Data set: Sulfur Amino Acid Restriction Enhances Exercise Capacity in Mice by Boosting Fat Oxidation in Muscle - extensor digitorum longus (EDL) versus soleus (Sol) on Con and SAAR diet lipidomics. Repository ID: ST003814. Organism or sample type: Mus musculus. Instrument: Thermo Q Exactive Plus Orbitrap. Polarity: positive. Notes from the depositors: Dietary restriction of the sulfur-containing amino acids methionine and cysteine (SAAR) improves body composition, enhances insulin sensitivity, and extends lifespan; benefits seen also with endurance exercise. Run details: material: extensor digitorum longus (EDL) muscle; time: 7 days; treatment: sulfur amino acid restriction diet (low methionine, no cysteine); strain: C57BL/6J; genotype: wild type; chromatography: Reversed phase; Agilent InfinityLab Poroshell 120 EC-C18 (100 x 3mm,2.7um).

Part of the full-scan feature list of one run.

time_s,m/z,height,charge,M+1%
348,623.062,2.5e5,-,-
348,770.483,2.5e5,-,-
348,761.478,2.5e5,-,-
348,779.088,2.3e5,-,-
348,958.345,2.3e5,-,-
349,726.256,4.9e5,-,-
349,779.288,2.6e5,-,-
349,787.893,2.3e5,-,-
363,394.222,1.0e6,1,19
363,679.315,2.5e5,-,-
364,605.278,4.2e5,-,-
364,584.364,4.0e5,-,-
364,531.241,3.2e5,-,-
364,266.172,2.6e5,-,-
364,749.399,2.1e5,-,-
366,822.432,3.1e5,-,-
366,675.363,2.9e5,-,-
367,270.206,2.8e5,-,-
369,311.127,6.2e5,-,-
369,597.367,3.4e5,-,-
370,619.293,6.1e5,-,-
370,601.326,3.7e5,-,-
370,309.130,2.3e5,-,-
370,318.191,2.2e5,-,-
372,622.379,1.7e6,1,30
372,688.375,1.2e6,1,30
372,471.220,1.0e6,-,-
372,545.257,8.8e5,1,30
372,261.109,6.8e5,-,-
372,762.411,4.7e5,-,-
372,453.252,3.8e5,-,-
372,277.140,2.6e5,-,-
372,334.186,2.5e5,-,-
373,744.401,9.5e5,-,-
373,316.248,4.3e5,-,-
373,760.396,2.9e5,-,-
373,693.330,2.5e5,-,-
373,454.228,2.3e5,-,-
374,675.319,4.5e5,-,-
374,433.298,3.9e5,-,-
374,447.278,2.3e5,-,-
376,397.183,9.4e5,-,-
376,610.379,8.1e5,-,-
376,818.438,4.0e5,-,-
376,509.315,3.0e5,-,-
376,544.311,2.9e5,-,-
376,749.356,2.6e5,-,-
377,506.332,1.9e6,-,-
377,672.380,1.7e6,1,32
377,670.364,1.6e6,1,33
377,606.385,1.3e6,-,-
377,678.405,8.4e5,-,-
377,597.331,7.3e5,-,-
377,406.207,5.8e5,-,-
377,642.333,4.1e5,-,-
377,512.270,3.7e5,-,-
377,353.172,3.7e5,-,-
377,745.404,3.5e5,-,-
377,317.174,3.4e5,-,-
377,710.432,3.2e5,-,-
377,342.191,2.9e5,-,-
377,620.327,2.7e5,-,-
377,648.359,2.6e5,-,-
379,450.233,9.5e5,-,-
379,612.322,9.2e5,-,-
379,568.296,7.2e5,-,-
379,603.298,7.1e5,-,-
379,451.273,5.9e5,-,-
379,686.359,5.6e5,-,-
379,677.335,5.2e5,-,-
379,354.263,4.8e5,-,-
379,820.453,4.2e5,-,-
379,442.337,3.8e5,-,-
379,751.371,3.3e5,-,-
380,532.348,1.7e6,1,31
380,536.343,1.5e6,-,-
380,746.417,8.8e5,1,46
380,360.180,6.1e5,-,-
380,480.243,6.0e5,-,-
380,528.301,6.0e5,-,-
380,455.225,4.9e5,-,-
380,754.458,4.2e5,-,-
380,630.384,3.2e5,-,-
380,726.427,3.1e5,-,-
381,394.206,1.3e6,-,-
381,364.196,1.2e6,-,-
381,580.369,1.0e6,1,36
381,459.220,1.0e6,-,-
381,562.358,9.8e5,-,-
381,680.421,8.3e5,-,-
381,325.143,8.2e5,-,-
381,429.248,7.8e5,-,-
381,601.283,6.1e5,-,-
381,507.336,5.9e5,-,-
381,667.409,5.5e5,-,-
381,654.405,5.1e5,-,-
381,297.206,5.1e5,-,-
381,435.278,4.6e5,-,-
381,343.153,4.6e5,-,-
381,698.432,4.1e5,-,-
381,572.342,3.6e5,-,-
381,297.169,3.6e5,-,-
381,544.384,3.3e5,-,-
381,491.304,3.1e5,-,-
383,336.201,1.6e6,-,-
383,538.286,1.4e6,-,-
383,490.337,1.0e6,-,-
383,604.369,9.9e5,-,-
383,624.395,8.7e5,-,-
383,567.356,7.3e5,-,-
383,376.196,7.2e5,-,-
383,370.295,5.6e5,-,-
383,970.505,4.7e5,-,-
383,270.206,4.7e5,-,-
383,660.395,3.7e5,-,-
384,896.469,1.6e6,1,38
384,253.143,1.4e6,-,-
384,279.122,1.1e6,-,-
384,494.259,1.1e6,-,-
384,704.369,1.0e6,-,-
384,827.387,8.2e5,-,-
384,379.215,5.7e5,-,-
384,778.406,5.3e5,-,-
384,590.286,4.8e5,-,-
384,342.263,4.6e5,-,-
384,661.340,3.8e5,-,-
385,716.406,1.4e6,-,-
385,265.179,1.4e6,-,-
385,552.338,1.3e6,1,30
385,356.279,1.3e6,-,-
385,454.264,9.7e5,-,-
385,668.348,6.3e5,-,-
385,382.294,4.9e5,-,-
385,876.479,4.9e5,-,-
385,514.301,4.4e5,-,-
385,527.246,4.1e5,-,-
385,668.422,4.1e5,-,-
385,724.374,4.0e5,-,-
387,538.322,1.9e6,1,29
387,630.333,1.7e6,-,-
387,728.406,1.6e6,1,37
387,520.311,1.3e6,-,-
387,712.411,1.2e6,-,-
387,730.422,1.1e6,-,-
387,626.338,1.0e6,-,-
387,802.442,9.5e5,-,-
387,283.190,8.9e5,-,-
387,660.380,7.9e5,-,-
387,590.390,7.2e5,-,-
387,482.295,6.1e5,-,-
387,438.233,5.8e5,-,-
387,587.303,5.1e5,-,-
387,758.416,4.5e5,-,-
387,638.411,4.2e5,-,-
387,804.459,4.1e5,-,-
387,540.265,3.7e5,-,-
388,756.437,1.9e6,1,35
388,586.343,1.8e6,-,-
388,530.317,1.5e6,-,-
388,550.358,1.3e6,1,32
388,880.474,1.0e6,-,-
388,341.232,9.8e5,-,-
388,650.411,9.3e5,-,-
388,726.390,9.0e5,-,-
388,534.363,8.1e5,-,-
388,564.374,7.5e5,-,-
388,526.322,7.4e5,-,-
388,786.448,7.3e5,-,-
388,529.262,7.2e5,-,-
388,811.393,7.0e5,-,-
388,604.353,6.8e5,-,-
388,700.374,6.2e5,-,-
388,437.272,5.6e5,-,-
388,415.232,5.0e5,-,-
388,800.427,4.9e5,-,-
388,878.458,4.7e5,-,-
388,422.201,4.6e5,-,-
388,634.415,4.6e5,-,-
388,422.274,4.4e5,-,-
388,733.361,4.2e5,-,-
388,470.347,3.8e5,-,-
388,269.174,3.7e5,-,-
388,518.368,3.5e5,-,-
390,376.211,1.7e6,-,-
390,576.374,1.5e6,-,-
390,737.356,1.3e6,-,-
390,804.422,1.2e6,1,43
390,351.177,9.4e5,-,-
390,594.385,8.3e5,-,-
390,702.390,8.3e5,-,-
390,659.325,5.7e5,-,-
390,814.479,5.5e5,-,-
390,323.146,5.2e5,-,-
390,608.400,5.1e5,-,-
390,332.206,5.0e5,-,-
390,774.448,5.0e5,-,-
390,513.267,4.9e5,-,-
390,717.409,4.8e5,-,-
390,858.469,4.4e5,-,-
390,860.484,4.3e5,-,-
